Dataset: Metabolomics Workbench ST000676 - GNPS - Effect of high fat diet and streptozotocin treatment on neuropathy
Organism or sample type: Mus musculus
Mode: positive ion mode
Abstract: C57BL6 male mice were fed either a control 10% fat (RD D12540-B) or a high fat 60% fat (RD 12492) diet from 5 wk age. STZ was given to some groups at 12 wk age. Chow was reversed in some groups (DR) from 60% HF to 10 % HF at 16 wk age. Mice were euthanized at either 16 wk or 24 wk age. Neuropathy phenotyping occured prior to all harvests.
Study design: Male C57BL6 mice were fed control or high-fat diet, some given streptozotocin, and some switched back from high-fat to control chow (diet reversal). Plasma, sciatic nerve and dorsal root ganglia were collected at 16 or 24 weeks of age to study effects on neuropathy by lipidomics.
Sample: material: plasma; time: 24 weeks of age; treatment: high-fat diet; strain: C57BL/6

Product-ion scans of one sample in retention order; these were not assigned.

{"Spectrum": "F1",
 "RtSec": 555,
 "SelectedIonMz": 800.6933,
 "data": [[88.0780, 1], [88.1121, 14], [111.0893, 1], [149.0190, 2], [150.0299, 1], [168.0389, 1], [184.0717, 4], [369.3559, 1], [391.2859, 6], [392.2842, 6], [393.2877, 6], [680.6233, 1], [714.5732, 2], [740.6254, 1], [782.5705, 4], [782.6100, 1], [783.4933, 1], [800.6852, 100]]}

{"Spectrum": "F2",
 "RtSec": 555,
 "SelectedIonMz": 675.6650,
 "data": [[360.3519, 26], [640.6271, 100], [675.6648, 10]]}

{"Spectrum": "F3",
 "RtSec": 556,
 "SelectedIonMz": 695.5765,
 "data": [[327.2440, 6], [369.3512, 21], [580.5377, 94], [695.5826, 100]]}

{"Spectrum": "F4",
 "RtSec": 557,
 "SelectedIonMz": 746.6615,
 "data": [[88.1123, 48], [89.1151, 8], [184.0734, 7], [327.2807, 6], [369.3514, 13], [370.3513, 11], [371.3575, 10], [382.3271, 5], [427.3547, 24], [445.3635, 13], [445.3905, 7], [640.6216, 10], [680.6196, 100], [681.6097, 6], [686.6281, 63], [702.5899, 5], [711.5797, 15], [711.6302, 53]]}

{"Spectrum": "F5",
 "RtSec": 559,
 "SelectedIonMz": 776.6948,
 "data": [[88.1124, 21], [119.0274, 5], [360.3492, 9], [369.3512, 6], [640.6266, 100], [675.6641, 22], [716.5640, 4], [759.7114, 5]]}

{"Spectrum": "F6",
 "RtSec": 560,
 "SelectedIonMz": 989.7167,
 "data": [[711.5616, 100], [954.7397, 5], [989.7138, 41]]}

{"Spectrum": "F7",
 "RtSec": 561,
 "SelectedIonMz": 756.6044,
 "data": [[337.2424, 13], [369.3563, 1], [397.2852, 2], [696.5841, 26], [756.6081, 100]]}

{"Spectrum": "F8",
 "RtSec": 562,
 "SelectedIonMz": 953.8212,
 "data": [[149.0223, 5], [205.0854, 9], [279.1579, 28], [360.3560, 5], [640.6300, 100], [675.6689, 28]]}

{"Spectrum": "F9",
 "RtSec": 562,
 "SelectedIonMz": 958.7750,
 "data": [[301.1411, 26], [680.6205, 100], [958.7737, 54]]}

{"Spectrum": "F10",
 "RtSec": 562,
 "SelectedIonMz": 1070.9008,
 "data": [[413.2667, 62], [663.4534, 3], [680.6184, 74], [1070.8927, 100]]}

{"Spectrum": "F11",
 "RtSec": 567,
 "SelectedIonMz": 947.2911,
 "data": [[59.0628, 3], [681.6219, 1], [685.5575, 1], [709.5676, 1], [841.4203, 1], [865.5478, 1], [887.0385, 1], [887.4243, 1], [887.5495, 1], [887.5949, 1], [911.6088, 1], [917.4135, 1], [947.2870, 100]]}

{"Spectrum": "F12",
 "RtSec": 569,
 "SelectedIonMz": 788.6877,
 "data": [[102.1277, 12], [184.0724, 10], [185.0738, 1], [186.0754, 1], [489.3957, 3], [491.4080, 3], [493.4258, 1], [517.4256, 1], [573.4893, 2], [575.5031, 1], [599.4990, 1], [601.5209, 3], [686.5510, 1], [687.5539, 1], [687.5768, 1], [771.6502, 1], [788.6805, 100]]}

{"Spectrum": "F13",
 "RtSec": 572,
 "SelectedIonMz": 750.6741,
 "data": [[88.1130, 19], [750.6763, 100]]}

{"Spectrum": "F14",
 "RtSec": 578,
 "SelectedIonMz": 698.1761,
 "data": [[521.1339, 11], [521.1608, 5], [594.1637, 12], [638.1492, 100], [656.1670, 16], [698.1764, 47]]}

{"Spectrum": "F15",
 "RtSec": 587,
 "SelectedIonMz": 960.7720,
 "data": [[59.0639, 5], [88.1131, 5], [339.2846, 9], [601.5193, 14], [615.4987, 15], [623.5014, 7], [625.5123, 6], [647.4962, 26], [647.5519, 8], [649.5175, 100], [673.4995, 5], [907.7726, 5], [925.7833, 33], [943.7102, 13], [943.7397, 12], [943.7902, 43], [957.6530, 5], [957.7250, 7]]}

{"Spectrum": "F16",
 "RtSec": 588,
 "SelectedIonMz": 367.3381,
 "data": [[88.1126, 100], [89.1154, 33], [367.3379, 16]]}

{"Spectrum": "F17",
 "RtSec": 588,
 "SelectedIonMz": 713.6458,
 "data": [[149.0978, 2], [165.0901, 2], [177.0907, 7], [343.2263, 3], [344.2234, 2], [345.2345, 3], [411.3624, 2], [412.3754, 2], [428.3741, 2], [429.3713, 34], [468.4330, 3], [495.4520, 2], [496.4482, 4], [678.6404, 3], [713.6397, 100]]}

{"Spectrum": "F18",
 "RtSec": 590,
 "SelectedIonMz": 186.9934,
 "data": [[55.0602, 8], [83.0873, 9], [88.0220, 23], [104.9931, 100], [113.9767, 19], [123.0843, 5], [127.1290, 11], [127.9509, 27], [145.1001, 28], [145.9664, 15], [169.0819, 4], [169.9643, 35], [186.9939, 67]]}

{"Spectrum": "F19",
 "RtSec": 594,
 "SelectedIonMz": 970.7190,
 "data": [[203.1785, 7], [269.2262, 6], [337.2727, 17], [338.2763, 19], [623.5016, 38], [624.5063, 99], [625.5090, 96], [647.5001, 30], [648.5059, 91], [649.5104, 100], [650.5208, 9], [651.5197, 12], [671.5019, 6], [672.5054, 20], [673.5077, 27], [935.7363, 7], [953.7496, 69], [967.6648, 12]]}

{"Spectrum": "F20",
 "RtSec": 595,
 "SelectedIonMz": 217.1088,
 "data": [[54.9877, 6], [62.9849, 5], [97.9958, 6], [98.9748, 100], [111.1143, 5], [115.0866, 9], [115.9596, 5], [129.1306, 5], [135.0059, 10], [143.0758, 5], [155.0683, 6], [157.1347, 9], [158.0091, 96], [173.0886, 6], [200.1048, 12]]}

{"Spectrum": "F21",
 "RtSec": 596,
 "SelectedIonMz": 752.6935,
 "data": [[88.1119, 18], [89.1155, 2], [345.2650, 1], [361.2789, 2], [369.3473, 1], [479.4546, 2], [579.5259, 1], [692.5198, 8], [692.6140, 1], [717.5674, 2], [717.6686, 2], [750.3110, 4], [752.6900, 100]]}

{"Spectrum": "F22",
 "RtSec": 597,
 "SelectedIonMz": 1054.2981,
 "data": [[184.0721, 3], [185.0750, 1], [207.0347, 1], [221.0829, 3], [281.0500, 5], [295.1052, 1], [341.0149, 2], [355.0690, 12], [369.1281, 1], [415.0372, 1], [429.0872, 6], [503.1056, 5], [577.1287, 2], [1037.2782, 2], [1054.2986, 100]]}

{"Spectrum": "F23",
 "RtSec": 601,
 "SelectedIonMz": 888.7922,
 "data": [[575.5015, 59], [577.5190, 100], [615.5020, 6], [871.7370, 17]]}

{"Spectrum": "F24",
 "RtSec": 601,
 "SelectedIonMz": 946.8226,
 "data": [[337.2730, 12], [338.2763, 12], [339.2864, 12], [340.2919, 9], [599.4986, 9], [600.5059, 17], [601.5095, 16], [623.5005, 36], [624.5057, 94], [625.5095, 100], [626.5212, 31], [627.5253, 34], [646.4874, 9], [647.4940, 13], [648.5055, 13], [649.5109, 19], [929.7487, 66], [943.7484, 10]]}

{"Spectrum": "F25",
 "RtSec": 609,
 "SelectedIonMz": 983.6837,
 "data": [[901.7197, 30], [925.7243, 45], [983.6860, 100]]}

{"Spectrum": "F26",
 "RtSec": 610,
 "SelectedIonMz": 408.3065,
 "data": [[149.0223, 100], [167.0333, 16], [261.1520, 5], [279.1578, 13], [391.2832, 55]]}

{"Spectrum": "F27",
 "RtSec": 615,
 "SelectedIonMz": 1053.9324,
 "data": [[184.0722, 11], [663.4924, 3], [685.4783, 3], [687.4917, 2], [769.6547, 3], [797.6949, 1], [1053.9294, 100]]}

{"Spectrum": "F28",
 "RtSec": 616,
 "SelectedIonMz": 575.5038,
 "data": [[149.0227, 11], [150.0262, 4], [205.0841, 8], [206.0883, 5], [263.2300, 1], [279.1580, 17], [280.1607, 14], [575.5030, 100]]}

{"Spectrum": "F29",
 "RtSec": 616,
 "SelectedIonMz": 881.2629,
 "data": [[575.4879, 2], [576.8050, 10], [577.8070, 12], [578.8171, 10], [579.8236, 7], [580.8206, 4], [599.4980, 2], [601.5047, 3], [608.8660, 7], [609.8683, 7], [610.8619, 4], [612.8941, 3], [613.8870, 2], [621.4738, 2], [623.5001, 2], [624.4999, 2], [877.7122, 14], [881.2521, 100]]}

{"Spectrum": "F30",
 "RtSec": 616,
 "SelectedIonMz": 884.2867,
 "data": [[563.5014, 11], [575.4979, 5], [578.8235, 2], [579.8176, 25], [580.8278, 22], [581.8325, 9], [582.8372, 2], [585.4849, 3], [587.5043, 4], [589.5096, 4], [599.5007, 2], [611.5077, 3], [611.8724, 13], [612.8866, 10], [613.8920, 4], [866.8287, 9], [867.7458, 4], [884.2841, 100]]}
